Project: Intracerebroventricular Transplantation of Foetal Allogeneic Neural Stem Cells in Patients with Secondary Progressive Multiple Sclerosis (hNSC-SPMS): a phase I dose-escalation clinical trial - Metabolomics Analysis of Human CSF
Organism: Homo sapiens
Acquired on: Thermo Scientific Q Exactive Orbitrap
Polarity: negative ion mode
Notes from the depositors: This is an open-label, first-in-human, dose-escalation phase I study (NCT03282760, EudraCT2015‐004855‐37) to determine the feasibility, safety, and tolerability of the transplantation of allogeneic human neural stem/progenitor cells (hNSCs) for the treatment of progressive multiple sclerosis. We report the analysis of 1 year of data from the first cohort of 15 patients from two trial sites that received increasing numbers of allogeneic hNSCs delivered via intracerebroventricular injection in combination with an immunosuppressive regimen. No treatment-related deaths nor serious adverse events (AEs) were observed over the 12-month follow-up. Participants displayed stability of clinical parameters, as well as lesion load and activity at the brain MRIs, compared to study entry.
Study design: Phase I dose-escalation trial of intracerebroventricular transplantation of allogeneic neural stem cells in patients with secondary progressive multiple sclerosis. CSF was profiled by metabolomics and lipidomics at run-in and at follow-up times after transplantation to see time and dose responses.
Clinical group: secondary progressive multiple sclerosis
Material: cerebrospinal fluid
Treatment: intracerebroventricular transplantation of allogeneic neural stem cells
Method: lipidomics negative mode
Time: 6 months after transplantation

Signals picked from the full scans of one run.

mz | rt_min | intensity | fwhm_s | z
357.0138 | 2.77 | 6.0e5 | 18 | 1
717.3569 | 2.77 | 4.6e5 | 6 | 1
710.0741 | 2.77 | 2.9e5 | 11 | -
337.2361 | 2.77 | 2.8e5 | 7 | -
283.0857 | 2.77 | 2.5e5 | 24 | -
221.0485 | 2.77 | 2.1e5 | 7 | -
599.0601 | 2.77 | 1.7e6 | 10 | 1
635.0366 | 2.77 | 8.6e5 | 6 | 1
222.6792 | 2.77 | 7.6e5 | 5 | -
223.3747 | 2.77 | 7.3e5 | 10 | -
431.0330 | 2.77 | 4.9e5 | 26 | -
238.6723 | 2.77 | 2.3e5 | 6 | -
583.0483 | 2.77 | 1.8e5 | 13 | -
1137.2204 | 2.77 | 1.7e5 | 13 | -
733.0651 | 2.77 | 1.6e5 | 13 | 1
463.0602 | 2.79 | 8.9e5 | 8 | 1
662.0554 | 2.79 | 3.9e5 | 6 | 1
509.0096 | 2.79 | 3.8e5 | 11 | 1
158.9743 | 2.79 | 3.2e5 | 5 | -
759.0424 | 2.79 | 1.3e5 | 8 | -
389.2910 | 2.80 | 2.7e6 | 5 | 1
141.0156 | 2.80 | 2.2e5 | 7 | -
639.0325 | 2.80 | 1.9e5 | 6 | -
225.0071 | 2.81 | 1.8e5 | 9 | -
374.0629 | 2.81 | 1.7e5 | 9 | -
670.1206 | 2.81 | 1.4e5 | 9 | -
150.0079 | 2.82 | 6.7e5 | 2 | -
523.0615 | 2.83 | 5.5e5 | 5 | 1
281.2487 | 2.83 | 4.0e5 | 6 | -
269.2485 | 2.83 | 1.7e5 | 12 | -
511.1171 | 2.83 | 1.3e5 | 26 | -
506.0502 | 2.84 | 1.9e5 | 5 | -
299.0264 | 2.85 | 2.1e6 | 44 | -
596.1009 | 2.85 | 7.8e5 | 5 | -
300.0253 | 2.85 | 4.2e5 | 20 | -
983.2057 | 2.85 | 1.5e5 | 6 | -
460.8353 | 2.85 | 1.5e5 | 12 | -
536.0981 | 2.85 | 1.9e5 | 3 | -
577.0579 | 2.87 | 1.6e5 | 6 | -
1133.2231 | 2.88 | 3.5e5 | 6 | -
905.2287 | 2.88 | 3.0e5 | 5 | 1
282.9948 | 2.88 | 2.8e5 | 13 | -
339.0022 | 2.88 | 2.6e5 | 8 | -
461.3896 | 2.88 | 2.2e5 | 11 | -
460.8492 | 2.88 | 1.6e5 | 7 | -
461.1161 | 2.89 | 4.4e8 | 10 | 1
923.2397 | 2.89 | 4.5e7 | 5 | 1
521.1368 | 2.89 | 2.8e7 | 10 | 1
389.0765 | 2.89 | 1.7e7 | 9 | 1
465.1094 | 2.89 | 9.2e6 | 10 | 1
371.0658 | 2.89 | 4.6e6 | 14 | 1
593.1223 | 2.89 | 4.2e6 | 5 | 1
815.1791 | 2.89 | 1.9e6 | 5 | 1
543.1209 | 2.89 | 1.3e6 | 10 | 1
498.0927 | 2.89 | 1.0e6 | 11 | -
683.1727 | 2.89 | 7.0e5 | 5 | -
525.1314 | 2.89 | 6.6e5 | 12 | 1
500.0891 | 2.89 | 6.3e5 | 6 | -
317.0368 | 2.89 | 5.9e5 | 11 | 1
833.1885 | 2.89 | 5.7e5 | 5 | -
834.1900 | 2.89 | 5.6e5 | 4 | 1
684.1735 | 2.89 | 5.5e5 | 5 | 1
431.1232 | 2.89 | 5.3e5 | 6 | 1
734.0954 | 2.89 | 4.9e5 | 12 | -
1134.2234 | 2.89 | 4.5e5 | 6 | 1
431.0860 | 2.89 | 4.0e5 | 6 | 1
747.1374 | 2.89 | 3.9e5 | 6 | 1
359.0836 | 2.89 | 2.7e5 | 4 | -
582.0495 | 2.89 | 2.6e5 | 14 | -
745.3876 | 2.89 | 2.5e5 | 12 | 1
449.0986 | 2.89 | 2.2e5 | 11 | -
529.1033 | 2.89 | 1.7e5 | 7 | -
654.0899 | 2.89 | 1.5e5 | 9 | -
1072.2772 | 2.89 | 1.3e5 | 8 | -
150.0079 | 2.91 | 1.3e6 | 7 | -
224.0312 | 2.91 | 1.1e6 | 4 | -
135.0470 | 2.91 | 3.8e5 | 13 | -
536.1338 | 2.91 | 3.2e5 | 5 | -
281.0159 | 2.91 | 2.2e5 | 10 | -
672.1493 | 2.91 | 2.2e5 | 9 | -
317.0719 | 2.91 | 2.0e5 | 8 | -
504.1219 | 2.91 | 1.9e5 | 9 | -
645.1301 | 2.93 | 5.3e5 | 5 | -
655.1590 | 2.93 | 4.1e5 | 5 | -
656.1590 | 2.93 | 3.3e5 | 8 | 1
393.0703 | 2.93 | 2.3e5 | 10 | -
1073.2562 | 2.94 | 8.9e5 | 6 | 1
997.2587 | 2.94 | 2.0e5 | 21 | -
167.0434 | 2.94 | 1.2e5 | 5 | -
998.2590 | 2.95 | 2.2e5 | 4 | 1
460.0765 | 2.96 | 3.6e5 | 5 | -
475.1311 | 2.97 | 3.8e5 | 5 | 1
283.2643 | 2.97 | 9.1e6 | 5 | 1
731.0666 | 2.97 | 4.7e5 | 10 | -
823.1159 | 2.97 | 1.3e5 | 11 | -
365.2672 | 2.99 | 1.7e5 | 5 | 1
417.3226 | 3.00 | 4.1e5 | 5 | 1
253.0751 | 3.00 | 2.6e5 | 6 | -
656.1241 | 3.00 | 2.1e5 | 6 | -
685.1157 | 3.00 | 1.6e5 | 20 | -
581.1398 | 3.00 | 1.4e5 | 6 | -
595.1549 | 3.01 | 3.9e5 | 6 | 1
655.1230 | 3.01 | 3.0e5 | 6 | -
522.3247 | 3.02 | 1.9e5 | 5 | 1
521.0827 | 3.03 | 6.3e7 | 7 | 1
445.0848 | 3.03 | 1.1e7 | 12 | 1
449.0435 | 3.03 | 4.5e6 | 8 | 1
611.1330 | 3.03 | 3.9e6 | 9 | 1
581.1041 | 3.03 | 3.1e6 | 7 | 1
647.1095 | 3.03 | 2.3e6 | 7 | 1
525.0774 | 3.03 | 2.2e6 | 8 | 1
491.0904 | 3.03 | 2.1e6 | 7 | 1
377.0037 | 3.03 | 1.3e6 | 8 | 1
674.1286 | 3.03 | 1.3e6 | 10 | 1
1223.2735 | 3.03 | 1.3e6 | 3 | 1
419.0509 | 3.03 | 7.3e5 | 9 | 1
603.0862 | 3.03 | 5.8e5 | 9 | 1
509.0643 | 3.03 | 5.6e5 | 9 | 1
695.1658 | 3.03 | 3.6e5 | 11 | 1
347.0112 | 3.03 | 3.4e5 | 5 | 1
551.1113 | 3.03 | 1.8e5 | 5 | 1
519.8379 | 3.03 | 1.7e5 | 5 | 1
437.0252 | 3.03 | 1.7e5 | 4 | 1
150.0080 | 3.05 | 9.5e5 | 8 | -
151.0053 | 3.05 | 5.7e5 | 5 | -
719.1497 | 3.05 | 5.1e5 | 5 | 1
387.0974 | 3.05 | 4.7e5 | 13 | -
729.1777 | 3.05 | 4.7e5 | 5 | -
730.1775 | 3.05 | 4.6e5 | 4 | 1
743.1899 | 3.05 | 3.1e5 | 5 | 1
732.0673 | 3.05 | 3.0e5 | 10 | -
746.1689 | 3.05 | 2.6e5 | 5 | -
733.0654 | 3.05 | 2.5e5 | 10 | 1
747.1695 | 3.05 | 2.0e5 | 6 | -
821.1165 | 3.05 | 1.7e5 | 11 | 1
657.1411 | 3.05 | 1.3e5 | 4 | 1
581.0503 | 3.06 | 4.9e5 | 22 | -
1285.2399 | 3.06 | 4.1e5 | 4 | 1
1283.2400 | 3.06 | 3.2e5 | 4 | 1
735.0960 | 3.06 | 2.9e5 | 5 | 1
671.0998 | 3.07 | 6.9e6 | 5 | 1
707.0767 | 3.07 | 8.5e5 | 5 | 1
490.9975 | 3.07 | 1.8e5 | 22 | 1
596.1219 | 3.08 | 2.7e5 | 4 | -
748.1691 | 3.08 | 1.3e5 | 5 | -
519.1036 | 3.09 | 5.4e5 | 9 | 1
669.1200 | 3.10 | 4.7e5 | 9 | 1
595.1014 | 3.13 | 2.5e6 | 8 | 1
505.0509 | 3.13 | 3.6e5 | 14 | 1
667.1417 | 3.14 | 1.6e5 | 6 | 1
535.0986 | 3.15 | 1.2e6 | 3 | 1
820.1876 | 3.15 | 2.5e5 | 4 | 1
793.1689 | 3.15 | 2.3e5 | 4 | 1
803.1973 | 3.15 | 2.0e5 | 3 | 1
311.2958 | 3.15 | 1.6e5 | 5 | 1
579.0703 | 3.16 | 1.5e5 | 9 | 1
797.1268 | 3.18 | 1.4e5 | 6 | 1
803.1608 | 3.21 | 1.9e5 | 4 | 1
743.1400 | 3.24 | 3.4e6 | 10 | 1
806.1353 | 3.24 | 2.0e5 | 6 | 1
803.1065 | 3.25 | 2.5e5 | 21 | 1
893.1572 | 3.25 | 3.6e5 | 7 | 1
533.1558 | 3.25 | 1.8e5 | 3 | 1
743.1914 | 3.30 | 3.7e5 | 4 | 1
683.1731 | 3.33 | 3.5e5 | 5 | 1
593.1227 | 3.33 | 3.9e6 | 5 | 1
746.1692 | 3.33 | 1.6e5 | 4 | 1
719.1499 | 3.33 | 1.6e5 | 5 | 1
236.9921 | 3.36 | 2.1e5 | 31 | -
187.0092 | 3.37 | 1.9e5 | 30 | -
473.3854 | 3.46 | 1.9e5 | 23 | 1
533.4067 | 3.47 | 2.7e5 | 22 | -
641.5731 | 3.78 | 1.7e5 | 15 | 1
701.5950 | 3.79 | 6.1e5 | 16 | 1
785.6711 | 3.91 | 1.3e5 | 18 | -
210.9496 | 4.34 | 1.4e5 | 63 | -
389.3097 | 4.36 | 4.9e5 | 57 | 1
209.9487 | 4.41 | 1.1e6 | 63 | -
211.9463 | 4.41 | 1.6e5 | 61 | -
477.2497 | 4.44 | 2.3e5 | 66 | -
436.2062 | 4.45 | 2.1e5 | 68 | -
525.2498 | 4.47 | 1.9e5 | 67 | -
287.9946 | 4.50 | 2.3e5 | 61 | -
411.1584 | 4.51 | 1.6e5 | 54 | -
435.2028 | 4.52 | 7.9e5 | 67 | -
201.0251 | 4.71 | 3.2e6 | 6 | 1
217.0028 | 4.71 | 2.8e6 | 6 | 1
359.0153 | 4.71 | 2.9e5 | 3 | 1
202.9870 | 4.71 | 2.1e5 | 6 | 1
343.0376 | 4.71 | 2.0e5 | 3 | 1
187.0093 | 4.71 | 2.0e5 | 5 | 1
236.9922 | 4.72 | 3.0e5 | 4 | -
234.9757 | 4.73 | 5.7e5 | 28 | 1
283.0290 | 4.73 | 2.0e5 | 3 | 1
158.9746 | 4.75 | 3.0e5 | 37 | 1
521.0832 | 4.81 | 2.1e5 | 6 | 1
